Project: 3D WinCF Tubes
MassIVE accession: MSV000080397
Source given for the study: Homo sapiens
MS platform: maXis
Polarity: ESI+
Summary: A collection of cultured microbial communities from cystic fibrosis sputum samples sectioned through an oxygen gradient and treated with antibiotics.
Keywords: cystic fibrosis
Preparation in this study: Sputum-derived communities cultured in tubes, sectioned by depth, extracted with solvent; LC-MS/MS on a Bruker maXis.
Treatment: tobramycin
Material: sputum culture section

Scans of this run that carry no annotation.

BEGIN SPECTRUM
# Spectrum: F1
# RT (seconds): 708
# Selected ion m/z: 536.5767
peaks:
536.5760   100; 282.2772   50; 281.2971   12; 284.2967   12; 493.5444   11; 88.0730   10; 299.3055   9; 256.2563   9; 283.2794   8; 273.1880   8;
228.2591   8; 368.9998   8; 123.1087   7; 324.3413   7; 295.0886   7; 156.1087   7; 242.2836   7; 534.5610   7; 162.0451   6; 400.9886   6;
133.1038   6; 244.9395   6
END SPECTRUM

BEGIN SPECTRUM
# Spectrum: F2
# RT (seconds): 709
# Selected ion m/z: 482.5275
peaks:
480.5471   100; 482.5290   85; 480.5142   59; 254.2834   21; 282.3163   17; 258.2721   15; 465.5179   14; 228.2295   12; 226.2479   12; 243.2899   11;
121.9885   11; 214.9494   10; 242.2956   10; 185.1253   10; 102.0922   9; 156.0289   9; 286.3065   9; 420.3554   9; 230.2482   9; 480.7144   9;
135.0012   9; 464.5198   9
END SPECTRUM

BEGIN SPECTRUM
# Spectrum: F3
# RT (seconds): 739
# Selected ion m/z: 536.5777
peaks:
336.3599   100; 336.3911   58; 382.3736   56; 282.3180   53; 109.1021   46; 227.9470   46; 101.0663   46; 107.9651   46; 172.0027   44; 222.8734   42;
204.0374   41; 256.2585   40; 286.3073   40; 242.8442   39; 282.8733   39; 322.9362   39; 497.4383   39; 284.2970   39; 518.5502   38; 257.2778   37;
281.2915   37; 282.6895   37
END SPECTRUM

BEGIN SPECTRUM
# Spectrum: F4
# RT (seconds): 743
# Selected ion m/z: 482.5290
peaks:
480.5486   100; 482.5276   82; 254.2891   20; 134.0205   11; 464.5205   11; 258.2798   11; 162.0482   10; 240.2721   10; 104.9907   10; 226.2483   10;
259.2739   10; 286.3105   9; 268.2997   9; 284.2981   9; 242.2775   8; 184.2017   8; 256.2678   8; 479.2433   8; 393.3270   8; 85.0967   8;
176.0625   8; 468.4944   8
END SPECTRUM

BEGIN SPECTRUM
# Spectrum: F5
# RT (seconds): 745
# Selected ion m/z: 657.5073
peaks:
657.5046   100; 319.2184   25; 493.3796   23; 385.1491   22; 317.2099   22; 195.9660   20; 104.0009   19; 370.9109   18; 420.4369   17; 321.2397   17;
457.8834   17; 370.0233   16; 524.0303   16; 305.2547   16; 487.3928   16; 144.0749   16; 400.2558   16; 361.2050   15; 655.4515   15; 655.6703   15;
232.9528   15; 318.2034   15
END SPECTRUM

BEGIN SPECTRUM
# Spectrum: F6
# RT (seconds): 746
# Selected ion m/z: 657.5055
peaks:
657.5044   100; 587.4583   18; 162.0486   16; 368.9724   15; 388.8563   14; 164.0506   14; 202.2321   14; 288.0211   14; 373.2345   13; 379.0833   13;
303.0670   13; 544.3693   12; 287.1143   12; 423.2949   12; 218.9166   12; 642.3766   12; 492.0161   12; 319.2153   11; 630.5811   11; 309.2513   11;
655.4972   11; 51.9003   11
END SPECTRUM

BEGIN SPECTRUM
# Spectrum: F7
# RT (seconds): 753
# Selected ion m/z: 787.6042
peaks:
184.0708   100; 787.6119   23; 784.6793   18; 785.5962   15; 298.0037   14; 267.2655   12; 107.0987   12; 298.9825   12; 605.5786   12; 725.5435   12;
431.4552   11; 150.1161   11; 226.9384   11; 784.4634   11; 105.8597   10; 146.9773   10; 493.9700   10; 563.9322   10; 503.4968   10; 583.4662   10;
472.1305   10; 562.5216   10
END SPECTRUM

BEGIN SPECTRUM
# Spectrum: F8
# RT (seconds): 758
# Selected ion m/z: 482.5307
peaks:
480.5499   100; 482.5294   53; 254.2824   16; 464.5211   14; 258.2743   13; 465.5267   10; 282.3165   9; 363.2986   7; 284.3332   7; 132.9850   7;
240.2708   7; 104.0925   6; 199.0033   6; 212.9961   6; 238.8708   6; 255.2901   6; 349.1582   6; 246.9820   6; 479.5662   6; 256.2587   6;
230.2732   5; 272.1512   5
END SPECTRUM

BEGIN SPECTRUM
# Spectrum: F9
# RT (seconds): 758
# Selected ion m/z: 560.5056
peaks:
560.5082   100; 162.0473   23; 277.2117   17; 209.1205   15; 558.5574   15; 484.1261   14; 170.0375   14; 540.0157   13; 137.0711   13; 253.0927   13;
226.9459   13; 206.1101   13; 436.3899   13; 204.1342   12; 257.2111   11; 389.9326   11; 248.3116   10; 339.0839   10; 205.0213   10; 311.8835   10;
307.3049   9; 163.0065   9
END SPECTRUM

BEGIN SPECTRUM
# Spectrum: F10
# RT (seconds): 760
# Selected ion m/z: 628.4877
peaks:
560.5005   100; 561.5036   57; 626.5421   13; 201.1905   11; 198.8626   10; 87.9722   10; 582.3083   10; 313.2674   9; 358.2532   9; 345.3344   9;
355.0696   9; 319.2240   9; 133.9905   8; 225.0417   8; 282.3248   8; 337.3318   8; 341.2204   8; 359.7485   8; 458.3179   8; 121.1032   8;
585.5316   8; 502.4467   8
END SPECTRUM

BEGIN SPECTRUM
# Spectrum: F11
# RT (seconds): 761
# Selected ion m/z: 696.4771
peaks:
560.5017   100; 561.5032   31; 694.6393   30; 562.5033   17; 105.0680   13; 560.6017   12; 96.0789   10; 630.5868   9; 309.2796   9; 326.2771   9;
400.0970   9; 158.9804   9; 638.4936   8; 213.1232   8; 220.9717   8; 260.1550   8; 273.2502   8; 693.5250   8; 354.3395   8; 694.5737   7;
90.9722   7; 116.0767   7
END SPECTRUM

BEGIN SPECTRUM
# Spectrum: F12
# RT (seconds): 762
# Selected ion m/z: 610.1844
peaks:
355.0711   100; 239.0935   60; 299.0611   55; 356.0718   55; 221.0806   42; 285.0102   41; 357.0660   33; 147.0645   26; 167.0503   21; 286.0164   21;
359.0274   21; 281.0522   20; 268.9737   20; 149.0438   19; 344.9740   19; 269.0034   18; 415.0408   18; 372.0989   17; 300.0586   17; 303.0188   17;
241.0849   16; 299.0999   16
END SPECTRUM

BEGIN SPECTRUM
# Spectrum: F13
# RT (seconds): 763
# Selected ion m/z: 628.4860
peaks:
560.5000   100; 561.5021   55; 562.5059   16; 337.2613   8; 576.4924   6; 313.2692   6; 561.5992   5; 265.0085   5; 162.9978   5; 559.5060   4;
98.0784   4; 563.5154   4; 342.9214   4; 355.2833   4; 447.8985   4; 540.3911   4; 165.1597   4; 225.0468   4; 265.1994   4; 265.2739   4;
338.2769   4; 626.6202   4
END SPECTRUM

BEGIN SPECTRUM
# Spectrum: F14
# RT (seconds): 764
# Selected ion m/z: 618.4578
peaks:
560.5031   100; 561.5020   31; 616.6069   20; 615.5800   19; 176.0692   19; 562.5053   18; 560.5950   16; 408.1438   16; 421.9942   16; 615.1348   15;
349.4049   15; 158.9648   15; 261.2164   14; 295.2614   13; 603.0571   13; 321.8493   13; 283.2662   13; 224.9749   12; 500.1038   12; 615.9840   12;
226.0469   12; 307.0208   12
END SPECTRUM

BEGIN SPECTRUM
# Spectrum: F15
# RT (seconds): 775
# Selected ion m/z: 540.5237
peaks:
264.2661   100; 265.2699   38; 282.2765   16; 252.2677   11; 283.2810   9; 253.2682   7; 538.5992   7; 492.5398   7; 537.5848   6; 257.2619   5;
104.0026   5; 282.3405   5; 68.9967   5; 162.0475   5; 319.0311   5; 281.2905   5; 252.1148   5; 210.2159   4; 135.1176   4; 520.4893   4;
186.1459   4; 256.2688   4
END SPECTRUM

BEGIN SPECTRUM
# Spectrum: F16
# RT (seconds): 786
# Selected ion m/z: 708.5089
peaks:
607.3902   100; 663.4534   70; 551.3278   70; 608.3966   68; 495.2592   59; 552.3283   42; 664.4608   41; 184.0692   33; 200.9445   26; 439.2044   20;
440.1982   20; 470.9694   19; 244.9258   19; 687.4510   18; 295.8868   18; 301.2107   18; 386.9838   18; 226.9474   17; 301.1003   16; 665.5652   16;
708.5175   16; 571.4631   16
END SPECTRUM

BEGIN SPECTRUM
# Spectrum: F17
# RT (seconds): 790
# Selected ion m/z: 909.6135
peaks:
247.1649   100; 124.0847   54; 248.1673   32; 206.1393   16; 125.0875   15; 249.1616   12; 283.0134   10; 244.1439   10; 243.1313   9; 286.9889   9;
245.1437   8; 227.0285   7; 250.1964   6; 313.2770   6; 277.2102   6; 430.9191   6; 95.0565   5; 104.0574   5; 199.2210   5; 362.9367   5;
420.0042   5; 158.9675   5
END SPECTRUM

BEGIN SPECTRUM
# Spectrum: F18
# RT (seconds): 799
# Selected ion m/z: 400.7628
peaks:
184.0710   100; 249.1319   16; 294.1461   16; 272.9869   16; 321.1941   16; 131.0019   15; 356.7679   15; 180.0351   15; 301.1630   14; 186.0703   14;
86.0934   14; 127.8853   14; 225.9458   14; 236.0394   14; 283.2673   14; 243.9444   13; 263.2611   13; 361.1934   13; 105.9561   13; 148.1211   13;
258.0012   13; 300.1634   13
END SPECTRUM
